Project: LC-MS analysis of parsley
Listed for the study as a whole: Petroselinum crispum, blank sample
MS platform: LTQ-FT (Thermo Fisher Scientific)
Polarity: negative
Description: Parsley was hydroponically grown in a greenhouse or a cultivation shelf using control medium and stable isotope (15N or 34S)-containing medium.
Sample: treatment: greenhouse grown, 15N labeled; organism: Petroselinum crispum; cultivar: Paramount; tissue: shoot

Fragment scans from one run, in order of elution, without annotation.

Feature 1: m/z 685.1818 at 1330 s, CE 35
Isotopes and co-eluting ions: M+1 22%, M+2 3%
Vs [above 50% of base peak]:
667.1143
S [15-50%]:
521.1273, 581.2276
M [4-15%]:
303.0018, 320.9855, 363.2158, 538.9899, 625.1937
W [below 4%]:
344.9388

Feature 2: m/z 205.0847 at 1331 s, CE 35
Vs [above 50% of base peak]:
187.0392
S [15-50%]:
159.0988
M [4-15%]:
141.0791, 169.0351
W [below 4%]:
115.0733, 125.0453, 143.1118, 145.0453, 163.1328

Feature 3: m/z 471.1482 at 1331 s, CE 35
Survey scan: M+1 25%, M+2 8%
Vs [above 50% of base peak]:
341.1021, 425.0123
S [15-50%]:
386.9855
M [4-15%]:
308.9724, 452.7852
W [below 4%]:
175.1535, 223.2029, 251.2179, 323.0278, 339.0028, 369.3838, 383.3993, 385.1331, 389.0782, 397.9821, 399.3057, 408.8889, 427.3087

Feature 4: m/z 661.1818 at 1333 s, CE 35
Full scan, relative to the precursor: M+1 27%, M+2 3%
Vs [above 50% of base peak]:
471.2800, 585.2167, 629.3069
S [15-50%]:
513.1846, 567.2552, 643.1973
M [4-15%]:
411.1237, 453.3141, 495.1754, 535.3052, 601.1586, 619.2817
W [below 4%]:
279.1043, 305.1435, 435.2233, 525.3938, 543.1999, 555.2114, 587.3622

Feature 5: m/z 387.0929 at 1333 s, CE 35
Vs [above 50% of base peak]:
341.1949
S [15-50%]:
153.0186, 197.1125, 225.0839, 266.9944
M [4-15%]:
123.0283, 138.0156
W [below 4%]:
181.8924, 327.0307

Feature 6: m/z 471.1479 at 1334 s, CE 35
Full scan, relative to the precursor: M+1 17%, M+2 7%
Vs [above 50% of base peak]:
341.1321
S [15-50%]:
387.1688, 425.0916
M [4-15%]:
251.1886, 289.1862, 383.3500
W [below 4%]:
178.7925, 334.6555, 339.0126, 373.2246, 380.6898, 427.2656, 453.3417

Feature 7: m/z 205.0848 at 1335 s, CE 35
Vs [above 50% of base peak]:
158.9954, 187.0541
M [4-15%]:
141.0112, 163.1071, 169.0192
W [below 4%]:
115.1118, 124.9731, 143.0994, 144.9894, 161.0092

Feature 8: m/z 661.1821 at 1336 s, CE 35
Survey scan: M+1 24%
Vs [above 50% of base peak]:
471.2239, 629.2528
S [15-50%]:
513.1965, 585.3345, 643.3406
M [4-15%]:
453.3294, 495.2398, 567.3089, 601.1594, 619.3176
W [below 4%]:
371.2571, 381.2195, 403.0990, 435.2130, 463.3767, 543.1882, 587.1015, 611.1727, 617.4514

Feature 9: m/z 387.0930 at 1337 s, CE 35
Vs [above 50% of base peak]:
341.1689
S [15-50%]:
153.0422, 197.1269, 225.0596, 267.0887
M [4-15%]:
122.9964, 138.0199
W [below 4%]:
163.1245, 195.0500, 327.0044

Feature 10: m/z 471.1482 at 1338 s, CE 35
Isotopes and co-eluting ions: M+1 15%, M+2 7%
Vs [above 50% of base peak]:
341.2419
S [15-50%]:
387.1573, 424.9115
M [4-15%]:
251.1416, 263.0812, 289.1130, 364.8738, 383.0502
W [below 4%]:
219.0565, 222.9579, 395.0154, 403.0045, 452.8026

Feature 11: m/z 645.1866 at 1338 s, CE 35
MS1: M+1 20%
Vs [above 50% of base peak]:
585.2744
S [15-50%]:
513.2457, 567.1444
M [4-15%]:
453.2772, 603.1138, 613.1808
W [below 4%]:
321.3680, 435.2351, 495.2125, 514.9695, 555.4155, 571.2111

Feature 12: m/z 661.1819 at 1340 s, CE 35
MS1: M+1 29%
Vs [above 50% of base peak]:
471.2042, 629.1063
S [15-50%]:
513.2307, 585.2838, 643.1812
M [4-15%]:
411.1718, 453.1487, 567.1299, 569.3686, 601.2642, 617.3420, 619.3334
W [below 4%]:
429.2332, 435.2354, 495.2465, 535.2119, 611.4329, 630.0079
